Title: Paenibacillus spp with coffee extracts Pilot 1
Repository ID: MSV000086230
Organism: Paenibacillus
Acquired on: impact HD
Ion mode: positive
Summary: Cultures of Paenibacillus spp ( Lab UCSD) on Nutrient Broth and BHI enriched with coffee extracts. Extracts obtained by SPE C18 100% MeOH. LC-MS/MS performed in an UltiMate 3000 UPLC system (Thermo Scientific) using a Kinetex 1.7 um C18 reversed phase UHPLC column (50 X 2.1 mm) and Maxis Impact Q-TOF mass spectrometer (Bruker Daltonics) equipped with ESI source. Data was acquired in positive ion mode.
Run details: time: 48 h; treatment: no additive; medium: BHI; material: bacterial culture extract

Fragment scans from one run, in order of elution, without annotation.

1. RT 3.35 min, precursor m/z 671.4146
M/Z | Height
---: | ---:
120.0496 | 66
126.0246 | 44
195.0906 | 46
217.1135 | 115
245.1109 | 130
279.1556 | 104
342.1702 | 51
360.1820 | 79
376.2142 | 239
377.2175 | 53
473.2712 | 1000
474.2743 | 290
475.2764 | 43

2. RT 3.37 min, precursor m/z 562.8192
M/Z | Height
---: | ---:
70.0256 | 316
120.0496 | 315
171.1245 | 898
199.0860 | 717
199.1224 | 348
217.1138 | 342
227.0833 | 929
229.0991 | 358
245.1087 | 543
342.1705 | 721
344.1711 | 1000
427.2642 | 363
455.2601 | 932
472.2877 | 486

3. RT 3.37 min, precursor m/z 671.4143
M/Z | Height
---: | ---:
120.0496 | 72
126.0246 | 45
195.0907 | 44
217.1137 | 118
245.1108 | 148
279.1553 | 107
342.1705 | 55
360.1822 | 83
376.2141 | 249
377.2168 | 53
473.2710 | 1000
474.2741 | 292
475.2772 | 52

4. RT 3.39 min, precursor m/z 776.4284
M/Z | Height
---: | ---:
197.1066 | 76
230.0943 | 161
245.0955 | 1000
246.0991 | 123
296.1831 | 135
331.1494 | 113
395.2575 | 89
455.2599 | 104
583.3229 | 367
584.3259 | 125
626.3516 | 112
707.4104 | 146
725.4218 | 260
726.4247 | 102

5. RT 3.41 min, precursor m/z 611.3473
M/Z | Height
---: | ---:
70.0256 | 80
169.1085 | 112
197.1063 | 186
245.0958 | 1000
246.0992 | 122
296.1831 | 231
342.1702 | 141
355.1511 | 55
395.2574 | 109
427.2641 | 57
455.2601 | 139
492.3145 | 65
583.3231 | 203
584.3260 | 72

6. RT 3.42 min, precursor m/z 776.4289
M/Z | Height
---: | ---:
197.1067 | 84
230.0946 | 157
245.0955 | 1000
246.0986 | 118
296.1830 | 138
331.1494 | 118
395.2575 | 82
455.2606 | 105
583.3228 | 329
584.3268 | 115
626.3517 | 97
707.4110 | 127
725.4219 | 232
726.4243 | 86

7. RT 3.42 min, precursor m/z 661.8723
M/Z | Height
---: | ---:
70.0253 | 87
120.0493 | 68
229.1359 | 126
244.1110 | 241
245.0957 | 1000
246.0990 | 137
298.1624 | 126
341.1707 | 186
342.1713 | 139
397.2363 | 177
455.2601 | 102
496.3087 | 193
583.3229 | 190
584.3252 | 71

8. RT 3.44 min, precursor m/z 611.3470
M/Z | Height
---: | ---:
70.0256 | 123
116.0389 | 88
120.0497 | 71
169.1084 | 119
197.1064 | 212
201.1018 | 145
212.0827 | 86
245.0956 | 1000
246.0987 | 136
296.1826 | 246
342.1705 | 158
395.2575 | 112
455.2595 | 133
583.3226 | 209

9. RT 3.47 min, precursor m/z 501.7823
M/Z | Height
---: | ---:
70.0256 | 161
86.0599 | 134
136.0466 | 370
155.0549 | 263
185.1414 | 459
213.1393 | 259
217.1134 | 319
229.1355 | 1000
230.1386 | 152
245.1106 | 305
261.1069 | 134
286.1614 | 231
383.2197 | 375
399.1944 | 154

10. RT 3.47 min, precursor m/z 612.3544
M/Z | Height
---: | ---:
70.0255 | 213
171.1244 | 690
197.1062 | 188
199.0859 | 402
199.1220 | 1000
201.1014 | 200
227.0832 | 574
229.0989 | 220
245.0973 | 586
342.1705 | 411
344.1711 | 892
455.2602 | 443
583.3232 | 736
584.3245 | 264

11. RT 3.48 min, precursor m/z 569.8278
M/Z | Height
---: | ---:
70.0253 | 372
86.0595 | 205
120.0496 | 198
183.1256 | 306
185.1417 | 200
211.1222 | 278
213.1392 | 201
226.0989 | 218
229.1352 | 1000
230.0946 | 335
244.1102 | 235
245.0970 | 474
342.1708 | 191
455.2609 | 233

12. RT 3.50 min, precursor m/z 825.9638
M/Z | Height
---: | ---:
199.0859 | 131
227.0835 | 328
230.0949 | 219
296.1832 | 200
331.1496 | 165
344.1707 | 1000
345.1739 | 177
395.2575 | 136
583.3235 | 487
584.3260 | 167
626.3507 | 186
707.4116 | 261
725.4219 | 490
726.4250 | 182

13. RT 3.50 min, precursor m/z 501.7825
M/Z | Height
---: | ---:
70.0257 | 224
86.0600 | 166
120.0494 | 151
136.0468 | 297
155.0551 | 241
183.1254 | 138
185.1418 | 363
213.1384 | 199
217.1131 | 307
229.1355 | 1000
245.1103 | 286
261.1068 | 124
286.1606 | 224
383.2199 | 257

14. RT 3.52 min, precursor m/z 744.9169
M/Z | Height
---: | ---:
70.0254 | 112
169.1085 | 728
197.1064 | 165
229.1357 | 1000
230.1388 | 127
233.1100 | 126
338.1236 | 483
409.2008 | 469
410.2039 | 103
437.1969 | 679
438.1997 | 171
550.2851 | 177
624.8765 | 123
686.3999 | 115

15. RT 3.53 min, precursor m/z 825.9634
M/Z | Height
---: | ---:
227.0832 | 392
229.1354 | 272
230.0949 | 245
244.1111 | 288
245.0988 | 216
296.1829 | 193
331.1483 | 167
344.1704 | 1000
345.1730 | 167
360.1819 | 249
583.3219 | 460
584.3265 | 172
707.4111 | 203
725.4216 | 368

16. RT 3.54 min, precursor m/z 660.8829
M/Z | Height
---: | ---:
169.1086 | 184
197.1064 | 352
199.0858 | 313
227.0833 | 555
229.0992 | 210
244.1115 | 150
296.1829 | 422
342.1707 | 231
344.1706 | 1000
345.1733 | 175
395.2566 | 170
455.2599 | 230
583.3224 | 366
584.3259 | 133

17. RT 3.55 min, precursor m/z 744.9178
M/Z | Height
---: | ---:
70.0257 | 120
169.1086 | 703
197.1067 | 155
229.1356 | 1000
230.1386 | 133
338.1229 | 454
339.1256 | 82
409.2010 | 454
410.2044 | 90
437.1971 | 589
438.2006 | 135
550.2849 | 131
624.8768 | 88
686.3992 | 103

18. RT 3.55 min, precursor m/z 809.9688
M/Z | Height
---: | ---:
200.1175 | 41
263.1228 | 289
264.1258 | 42
360.1818 | 1000
361.1850 | 215
638.3526 | 59

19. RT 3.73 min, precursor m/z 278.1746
M/Z | Height
---: | ---:
91.0187 | 469
105.0363 | 506
117.0382 | 572
129.0397 | 244
155.0586 | 379
178.0534 | 322
179.0611 | 382
191.0628 | 1000
192.0679 | 291
203.0638 | 338
204.0713 | 366
205.0793 | 547
218.0886 | 699
233.1134 | 602

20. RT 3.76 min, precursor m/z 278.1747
M/Z | Height
---: | ---:
91.0185 | 448
105.0363 | 467
117.0381 | 703
129.0397 | 240
155.0587 | 384
178.0534 | 312
179.0608 | 357
191.0626 | 1000
192.0682 | 276
203.0640 | 372
204.0706 | 359
205.0791 | 551
218.0883 | 663
233.1130 | 590

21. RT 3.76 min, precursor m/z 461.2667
M/Z | Height
---: | ---:
389.2422 | 1000
390.2460 | 218
461.2663 | 605

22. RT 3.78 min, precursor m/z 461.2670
M/Z | Height
---: | ---:
389.2423 | 1000
390.2460 | 227
461.2661 | 587

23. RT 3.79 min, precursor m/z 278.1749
M/Z | Height
---: | ---:
91.0183 | 432
105.0361 | 486
117.0383 | 612
129.0395 | 245
155.0585 | 360
178.0533 | 349
179.0607 | 367
191.0625 | 1000
192.0677 | 323
203.0639 | 352
204.0707 | 344
205.0794 | 535
218.0885 | 664
233.1133 | 592

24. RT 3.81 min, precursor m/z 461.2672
M/Z | Height
---: | ---:
387.2268 | 136
389.2425 | 1000
390.2460 | 220
459.2519 | 69
461.2663 | 522

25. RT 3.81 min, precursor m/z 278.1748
M/Z | Height
---: | ---:
91.0185 | 484
105.0365 | 527
117.0383 | 617
129.0397 | 236
155.0587 | 347
178.0534 | 311
179.0613 | 366
191.0627 | 1000
192.0676 | 281
203.0641 | 340
204.0706 | 371
205.0786 | 590
218.0890 | 644
233.1131 | 522

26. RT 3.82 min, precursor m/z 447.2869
M/Z | Height
---: | ---:
70.0252 | 29
110.0382 | 45
116.0387 | 22
120.0496 | 20
129.0728 | 30
136.0476 | 18
147.0875 | 17
159.0911 | 21
319.2281 | 16
337.2420 | 29
355.2544 | 31
387.2280 | 19
445.2710 | 284
447.2866 | 1000

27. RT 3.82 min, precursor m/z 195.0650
M/Z | Height
---: | ---:
70.0249 | 53
83.0235 | 102
110.0385 | 352
123.0117 | 164
138.0372 | 1000
139.0391 | 60
195.0651 | 244

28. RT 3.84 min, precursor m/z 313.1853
M/Z | Height
---: | ---:
70.0252 | 10
110.0384 | 17
144.0535 | 11
154.0383 | 8
167.0349 | 23
171.0657 | 8
178.0377 | 10
185.0475 | 78
213.0436 | 16
271.1356 | 181
272.1382 | 31
273.1191 | 9
313.1852 | 1000

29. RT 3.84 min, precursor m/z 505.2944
M/Z | Height
---: | ---:
70.0257 | 18
110.0385 | 24
116.0386 | 21
129.0724 | 23
136.0466 | 12
226.1351 | 13
231.1039 | 12
331.1966 | 13
371.1955 | 13
389.2419 | 16
433.2715 | 17
447.2870 | 206
448.2899 | 42
505.2941 | 1000

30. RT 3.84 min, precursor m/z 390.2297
M/Z | Height
---: | ---:
105.0364 | 75
110.0383 | 73
120.0495 | 273
130.0354 | 78
132.0511 | 591
133.0547 | 69
174.1032 | 90
188.1202 | 1000
189.1237 | 155
231.1293 | 202
232.1344 | 54
245.1466 | 191
277.1389 | 394
278.1415 | 77

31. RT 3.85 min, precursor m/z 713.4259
M/Z | Height
---: | ---:
70.0255 | 70
120.0490 | 98
126.0242 | 47
195.0903 | 61
217.1125 | 111
229.1356 | 100
241.1352 | 56
245.1098 | 163
279.1555 | 101
342.1693 | 81
360.1823 | 79
376.2138 | 245
473.2707 | 1000
474.2728 | 275

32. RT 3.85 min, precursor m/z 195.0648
M/Z | Height
---: | ---:
83.0226 | 51
109.0073 | 48
110.0386 | 318
123.0120 | 144
138.0372 | 1000
139.0394 | 43
195.0646 | 230

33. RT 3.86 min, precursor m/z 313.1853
M/Z | Height
---: | ---:
86.0602 | 7
110.0379 | 18
129.0721 | 6
167.0361 | 11
185.0478 | 36
213.0448 | 8
271.1354 | 159
272.1371 | 25
313.1850 | 1000

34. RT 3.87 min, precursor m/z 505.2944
M/Z | Height
---: | ---:
70.0256 | 34
110.0385 | 46
116.0384 | 46
120.0493 | 21
129.0723 | 53
130.0367 | 18
136.0463 | 28
226.1360 | 29
231.1041 | 22
389.2060 | 18
447.2866 | 244
448.2893 | 43
503.2787 | 63
505.2942 | 1000

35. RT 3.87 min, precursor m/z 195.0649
M/Z | Height
---: | ---:
83.0226 | 80
109.0065 | 40
110.0387 | 285
123.0120 | 143
138.0371 | 1000
139.0403 | 49
154.0470 | 46
195.0652 | 249

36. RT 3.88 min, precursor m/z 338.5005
M/Z | Height
---: | ---:
70.0256 | 177
84.0437 | 197
110.0385 | 1000
120.0489 | 179
129.0719 | 341
130.0561 | 133
147.0853 | 240
217.1116 | 141
226.1348 | 104
231.1035 | 92
244.1474 | 458
248.1308 | 78
266.1446 | 108
313.1715 | 78

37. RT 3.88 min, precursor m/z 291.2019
M/Z | Height
---: | ---:
70.0255 | 180
81.0322 | 123
84.0429 | 196
86.0593 | 117
93.0089 | 106
95.0509 | 163
109.0682 | 119
110.0384 | 1000
116.0387 | 182
120.0513 | 105
133.0730 | 135
178.1106 | 346
223.1348 | 184
248.1215 | 472

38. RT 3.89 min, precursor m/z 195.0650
M/Z | Height
---: | ---:
83.0228 | 72
109.0068 | 55
110.0385 | 332
123.0117 | 112
138.0372 | 1000
139.0395 | 45
154.0491 | 41
195.0645 | 293

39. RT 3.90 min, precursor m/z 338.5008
M/Z | Height
---: | ---:
70.0256 | 223
84.0431 | 210
110.0383 | 1000
120.0492 | 171
129.0717 | 314
130.0562 | 150
144.0529 | 132
147.0854 | 281
217.1136 | 132
226.1351 | 89
240.1110 | 91
244.1478 | 518
248.1321 | 89
266.1448 | 90

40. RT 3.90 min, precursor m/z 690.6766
M/Z | Height
---: | ---:
120.0495 | 266
195.0907 | 158
226.0987 | 215
229.1351 | 250
269.0912 | 209
278.1342 | 148
323.1594 | 215
331.1501 | 380
395.2208 | 143
397.1578 | 143
428.2064 | 1000
429.2098 | 234
673.3406 | 179
682.3499 | 166

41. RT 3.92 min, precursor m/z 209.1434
M/Z | Height
---: | ---:
82.0152 | 148
125.0767 | 1000
126.0796 | 72
167.0921 | 121
209.1433 | 155

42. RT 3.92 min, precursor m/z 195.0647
M/Z | Height
---: | ---:
83.0232 | 79
98.0255 | 42
110.0383 | 271
123.0119 | 158
138.0370 | 1000
139.0393 | 63
154.0462 | 58
195.0651 | 274

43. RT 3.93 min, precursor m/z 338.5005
M/Z | Height
---: | ---:
70.0252 | 208
84.0431 | 231
110.0385 | 1000
120.0491 | 204
129.0722 | 289
130.0561 | 198
144.0524 | 347
147.0847 | 282
217.1125 | 161
226.1346 | 99
240.1098 | 95
244.1473 | 583
248.1312 | 95
266.1439 | 142

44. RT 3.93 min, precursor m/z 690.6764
M/Z | Height
---: | ---:
120.0492 | 275
195.0897 | 148
226.0984 | 234
229.1350 | 216
269.0905 | 180
278.1342 | 168
323.1586 | 219
331.1490 | 394
395.2193 | 140
397.1559 | 172
428.2068 | 1000
429.2086 | 216
485.2341 | 157
673.3440 | 166

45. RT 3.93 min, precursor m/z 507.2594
M/Z | Height
---: | ---:
70.0251 | 75
110.0391 | 83
116.0383 | 200
120.0492 | 55
129.0719 | 132
136.0461 | 63
169.1081 | 48
175.0648 | 55
226.1353 | 114
227.0837 | 72
229.1348 | 61
231.1055 | 50
266.1433 | 47
505.3301 | 1000

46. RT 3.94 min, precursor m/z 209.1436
M/Z | Height
---: | ---:
82.0153 | 162
125.0767 | 1000
126.0803 | 71
167.0922 | 136
209.1436 | 152

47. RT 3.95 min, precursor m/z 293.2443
M/Z | Height
---: | ---:
136.0699 | 114
137.0766 | 44
150.0876 | 63
151.0956 | 453
152.0991 | 47
178.1218 | 44
193.1472 | 1000
194.1502 | 158
293.2443 | 146

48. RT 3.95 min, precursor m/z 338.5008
M/Z | Height
---: | ---:
70.0254 | 211
84.0439 | 183
110.0385 | 1000
120.0489 | 147
129.0722 | 307
130.0562 | 133
144.0527 | 189
147.0852 | 252
217.1134 | 120
226.1356 | 81
231.1057 | 78
244.1467 | 419
266.1453 | 104
313.1736 | 86

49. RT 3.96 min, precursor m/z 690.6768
M/Z | Height
---: | ---:
120.0494 | 236
195.0901 | 143
212.1180 | 150
226.0994 | 207
229.1352 | 154
269.0898 | 201
278.1343 | 177
323.1583 | 233
331.1489 | 351
397.1561 | 157
428.2067 | 1000
429.2086 | 215
673.3413 | 172
682.3516 | 152

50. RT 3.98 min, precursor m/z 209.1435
M/Z | Height
---: | ---:
82.0152 | 175
98.0257 | 46
110.0378 | 81
125.0765 | 1000
126.0798 | 73
154.0469 | 68
167.0927 | 110
209.1438 | 150

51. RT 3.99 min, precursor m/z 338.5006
M/Z | Height
---: | ---:
70.0256 | 233
84.0437 | 176
110.0383 | 1000
120.0495 | 164
129.0723 | 326
130.0560 | 149
144.0525 | 143
147.0854 | 261
217.1123 | 167
226.1338 | 94
231.1041 | 100
244.1471 | 463
245.1492 | 90
266.1445 | 114

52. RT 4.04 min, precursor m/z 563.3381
M/Z | Height
---: | ---:
70.0255 | 8
110.0389 | 10
120.0490 | 6
129.0723 | 8
229.1341 | 7
371.1929 | 9
389.2419 | 6
429.2392 | 10
447.2862 | 11
491.3152 | 20
505.3307 | 115
506.3339 | 27
561.3196 | 7
563.3379 | 1000

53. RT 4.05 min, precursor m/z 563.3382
M/Z | Height
---: | ---:
70.0254 | 8
110.0376 | 10
120.0498 | 8
129.0720 | 6
229.1356 | 8
355.2513 | 7
371.1947 | 7
429.2383 | 9
447.2886 | 11
491.3152 | 14
505.3308 | 125
506.3334 | 30
561.3205 | 7
563.3379 | 1000

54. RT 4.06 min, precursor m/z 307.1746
M/Z | Height
---: | ---:
70.0254 | 282
84.0070 | 130
84.0442 | 240
86.0583 | 105
110.0382 | 783
120.0500 | 140
129.0719 | 120
152.1168 | 85
162.0766 | 99
176.0944 | 147
193.0976 | 146
209.1174 | 107
231.1052 | 489
307.1742 | 1000

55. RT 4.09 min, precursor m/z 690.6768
M/Z | Height
---: | ---:
120.0493 | 231
131.0411 | 148
226.0993 | 198
229.1351 | 159
269.0903 | 213
278.1345 | 176
323.1590 | 288
331.1484 | 359
380.1628 | 151
428.2071 | 1000
429.2070 | 228
485.2325 | 177
673.3437 | 196
687.3550 | 185

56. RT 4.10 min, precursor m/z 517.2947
M/Z | Height
---: | ---:
110.0380 | 50
445.2707 | 1000
446.2744 | 209
447.2843 | 178
517.2945 | 731

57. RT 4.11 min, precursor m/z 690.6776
M/Z | Height
---: | ---:
120.0495 | 270
195.0896 | 160
226.0989 | 259
229.1359 | 217
269.0905 | 224
278.1339 | 157
323.1595 | 246
331.1490 | 410
335.1385 | 154
380.1608 | 156
397.1567 | 193
428.2071 | 1000
429.2106 | 230
673.3414 | 191

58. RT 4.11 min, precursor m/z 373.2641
M/Z | Height
---: | ---:
329.1815 | 154
371.2304 | 1000

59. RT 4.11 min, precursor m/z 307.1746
M/Z | Height
---: | ---:
70.0263 | 171
84.0055 | 145
84.0433 | 208
86.0604 | 117
98.0277 | 100
105.0364 | 182
110.0387 | 1000
112.0508 | 111
120.0491 | 131
129.0726 | 184
152.1160 | 94
176.0939 | 213
231.1047 | 467
307.1744 | 720

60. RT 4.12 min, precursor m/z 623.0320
M/Z | Height
---: | ---:
331.9424 | 117
351.9489 | 105
393.9619 | 233
413.9697 | 155
415.9657 | 159
455.9815 | 205
457.9788 | 75
475.9883 | 230
477.9847 | 380
540.0031 | 1000
541.0045 | 111
558.0151 | 358
621.3463 | 262
623.0317 | 959

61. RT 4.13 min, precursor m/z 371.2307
M/Z | Height
---: | ---:
329.1812 | 165
330.1845 | 35
371.2306 | 1000

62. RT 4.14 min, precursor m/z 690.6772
M/Z | Height
---: | ---:
120.0496 | 223
183.1259 | 250
195.0905 | 181
211.1226 | 285
226.0985 | 214
229.1355 | 179
269.0904 | 212
323.1583 | 213
331.1496 | 454
335.1388 | 564
363.1347 | 341
428.2073 | 1000
429.2087 | 197
673.3406 | 192

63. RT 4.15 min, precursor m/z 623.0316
M/Z | Height
---: | ---:
289.9284 | 71
331.9417 | 149
351.9496 | 73
393.9617 | 239
413.9699 | 163
415.9653 | 142
455.9811 | 220
475.9884 | 238
477.9853 | 401
540.0038 | 1000
541.0066 | 100
558.0148 | 356
621.3484 | 89
623.0312 | 913

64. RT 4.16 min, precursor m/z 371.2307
M/Z | Height
---: | ---:
329.1815 | 177
330.1850 | 33
371.2305 | 1000

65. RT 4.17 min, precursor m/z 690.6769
M/Z | Height
---: | ---:
120.0493 | 282
226.0988 | 228
269.0909 | 204
296.1457 | 160
323.1580 | 229
331.1492 | 429
335.1388 | 176
363.1336 | 160
380.1621 | 161
397.1573 | 163
428.2074 | 1000
429.2087 | 227
485.2350 | 164
682.3517 | 164

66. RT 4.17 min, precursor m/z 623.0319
M/Z | Height
---: | ---:
331.9420 | 96
351.9484 | 78
393.9627 | 249
413.9692 | 162
415.9655 | 122
455.9807 | 191
457.9761 | 73
475.9883 | 230
477.9846 | 381
540.0034 | 1000
541.0046 | 110
558.0150 | 313
621.3821 | 192
623.0315 | 914

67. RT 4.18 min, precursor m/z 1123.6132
M/Z | Height
---: | ---:
295.1512 | 631
314.1740 | 180
344.1705 | 586
392.2082 | 665
472.2348 | 247
511.2869 | 351
539.2830 | 1000
540.2874 | 293
583.3222 | 550
584.3251 | 181
652.3703 | 708
653.3732 | 264
717.1919 | 164
780.4302 | 221

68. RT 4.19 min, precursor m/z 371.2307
M/Z | Height
---: | ---:
110.0381 | 9
329.1815 | 182
330.1846 | 38
371.2304 | 1000

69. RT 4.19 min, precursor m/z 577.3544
M/Z | Height
---: | ---:
223.1358 | 26
505.3311 | 547
506.3347 | 136
507.3373 | 28
577.3542 | 1000

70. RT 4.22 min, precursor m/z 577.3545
M/Z | Height
---: | ---:
223.1356 | 24
505.3311 | 597
506.3345 | 148
507.3384 | 30
577.3543 | 1000

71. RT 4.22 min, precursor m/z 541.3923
M/Z | Height
---: | ---:
70.0253 | 162
110.0378 | 322
115.0511 | 88
116.0382 | 126
117.0593 | 721
120.0505 | 114
129.0730 | 186
175.1085 | 237
215.1164 | 113
226.1362 | 79
229.1344 | 77
233.1554 | 75
345.1846 | 97
539.2895 | 1000

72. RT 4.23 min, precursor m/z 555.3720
M/Z | Height
---: | ---:
70.0253 | 91
103.0419 | 263
110.0385 | 143
117.0594 | 384
120.0492 | 73
129.0725 | 72
131.0403 | 1000
132.0442 | 90
136.0459 | 91
175.1084 | 228
229.1353 | 141
233.1545 | 92
345.1827 | 90
360.1795 | 69

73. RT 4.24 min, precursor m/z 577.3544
M/Z | Height
---: | ---:
110.0384 | 24
183.1257 | 39
211.1227 | 39
223.1357 | 51
251.1324 | 40
505.3308 | 561
506.3339 | 153
507.3380 | 31
575.3381 | 39
577.3543 | 1000

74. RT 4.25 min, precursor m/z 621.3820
M/Z | Height
---: | ---:
244.1108 | 16
331.9408 | 21
393.9625 | 39
413.9699 | 23
415.9647 | 24
455.9820 | 28
475.9887 | 34
477.9847 | 62
540.0034 | 160
541.0054 | 21
558.0146 | 53
563.3745 | 60
564.3776 | 16
621.3817 | 1000

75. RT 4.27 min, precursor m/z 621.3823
M/Z | Height
---: | ---:
331.9421 | 25
351.9490 | 16
393.9620 | 51
413.9691 | 33
415.9635 | 28
455.9814 | 36
475.9886 | 49
477.9843 | 77
540.0027 | 186
541.0056 | 20
558.0148 | 65
563.3750 | 81
564.3795 | 19
621.3820 | 1000

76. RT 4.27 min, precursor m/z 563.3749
M/Z | Height
---: | ---:
110.0385 | 14
129.0721 | 9
503.3160 | 25
561.3240 | 218
563.3744 | 1000

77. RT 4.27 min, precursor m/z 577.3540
M/Z | Height
---: | ---:
110.0383 | 126
116.0389 | 43
178.1098 | 55
183.1260 | 193
211.1231 | 157
223.1355 | 200
251.1329 | 148
326.1942 | 58
503.3154 | 678
504.3200 | 184
505.3307 | 438
506.3329 | 113
575.3389 | 1000
577.3538 | 726

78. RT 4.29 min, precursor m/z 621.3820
M/Z | Height
---: | ---:
331.9416 | 86
351.9487 | 59
393.9616 | 144
413.9700 | 81
415.9644 | 83
455.9817 | 120
475.9877 | 130
477.9835 | 203
540.0030 | 545
541.0046 | 59
558.0149 | 162
563.3756 | 83
619.3680 | 85
621.3818 | 1000

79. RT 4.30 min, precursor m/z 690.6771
M/Z | Height
---: | ---:
120.0492 | 264
195.0898 | 170
212.1195 | 158
226.0987 | 203
269.0902 | 203
278.1337 | 169
323.1581 | 191
331.1491 | 347
395.2225 | 145
397.1571 | 145
428.2073 | 1000
429.2076 | 191
673.3422 | 164
682.3480 | 143

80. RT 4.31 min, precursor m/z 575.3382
M/Z | Height
---: | ---:
70.0254 | 35
110.0387 | 80
116.0388 | 45
178.1097 | 33
183.1261 | 115
211.1232 | 130
223.1354 | 206
251.1327 | 132
326.1965 | 55
503.3152 | 644
504.3191 | 170
505.3283 | 115
575.3381 | 1000

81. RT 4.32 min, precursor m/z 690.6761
M/Z | Height
---: | ---:
120.0495 | 300
183.1258 | 213
195.0901 | 172
211.1241 | 204
226.0983 | 243
269.0912 | 220
323.1603 | 214
331.1494 | 375
335.1376 | 221
380.1626 | 212
397.1555 | 179
428.2064 | 1000
429.2111 | 224
485.2343 | 167

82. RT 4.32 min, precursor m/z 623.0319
M/Z | Height
---: | ---:
331.9413 | 118
393.9613 | 237
413.9685 | 164
415.9647 | 132
455.9814 | 186
475.9879 | 225
477.9841 | 410
540.0032 | 1000
541.0071 | 102
558.0134 | 324
619.3644 | 85
620.3688 | 174
621.3804 | 297
623.0312 | 989

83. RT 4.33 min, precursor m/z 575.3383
M/Z | Height
---: | ---:
70.0258 | 89
110.0382 | 180
116.0384 | 92
120.0490 | 51
178.1091 | 78
183.1255 | 268
211.1235 | 311
223.1353 | 338
251.1326 | 264
326.1927 | 93
503.3153 | 721
504.3196 | 197
505.3297 | 145
575.3378 | 1000

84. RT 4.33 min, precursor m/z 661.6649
M/Z | Height
---: | ---:
70.0252 | 128
120.0494 | 242
147.0484 | 141
195.0897 | 102
244.1106 | 767
245.1110 | 126
269.0917 | 150
278.1363 | 117
341.1707 | 1000
342.1738 | 224
380.1623 | 103
395.2207 | 106
397.1567 | 128
485.2361 | 109

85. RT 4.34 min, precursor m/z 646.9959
M/Z | Height
---: | ---:
120.0490 | 338
195.0902 | 206
226.0991 | 312
266.1070 | 321
278.1324 | 200
323.1570 | 261
331.1474 | 409
363.1671 | 226
419.7116 | 215
428.2056 | 1000
429.2097 | 206
616.8314 | 211
628.2927 | 203
645.3889 | 357

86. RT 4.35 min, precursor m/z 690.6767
M/Z | Height
---: | ---:
120.0494 | 284
183.1254 | 249
195.0900 | 189
211.1229 | 317
226.0987 | 245
269.0910 | 201
323.1596 | 253
331.1484 | 412
335.1383 | 383
363.1341 | 226
428.2076 | 1000
429.2100 | 251
485.2351 | 189
673.3403 | 193

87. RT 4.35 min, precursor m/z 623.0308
M/Z | Height
---: | ---:
331.9416 | 118
351.9487 | 97
393.9619 | 233
413.9698 | 136
415.9641 | 137
455.9821 | 191
475.9885 | 224
477.9841 | 386
540.0034 | 1000
541.0038 | 97
558.0152 | 328
620.3691 | 116
621.4169 | 537
623.0315 | 951

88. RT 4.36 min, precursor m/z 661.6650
M/Z | Height
---: | ---:
120.0490 | 198
147.0483 | 129
244.1113 | 719
245.1112 | 149
269.0900 | 159
278.1349 | 152
341.1711 | 1000
342.1715 | 173
380.1598 | 122
395.2194 | 107
397.1563 | 114
658.3860 | 113
659.3803 | 188
659.8739 | 123

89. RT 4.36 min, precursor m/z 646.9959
M/Z | Height
---: | ---:
70.0254 | 222
120.0491 | 434
195.0905 | 217
226.0984 | 395
266.1086 | 341
278.1342 | 276
323.1585 | 300
331.1479 | 556
363.1675 | 309
419.7108 | 309
428.2081 | 1000
429.2101 | 297
616.8311 | 223
645.3920 | 328

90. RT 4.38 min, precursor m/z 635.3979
M/Z | Height
---: | ---:
563.3754 | 301
564.3779 | 75
565.3817 | 15
635.3972 | 1000

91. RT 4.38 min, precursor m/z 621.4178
M/Z | Height
---: | ---:
289.9290 | 9
331.9420 | 14
351.9494 | 11
393.9619 | 25
413.9685 | 17
415.9650 | 17
455.9814 | 26
475.9887 | 27
477.9844 | 44
540.0033 | 110
541.0050 | 12
558.0135 | 36
619.3641 | 11
621.4178 | 1000
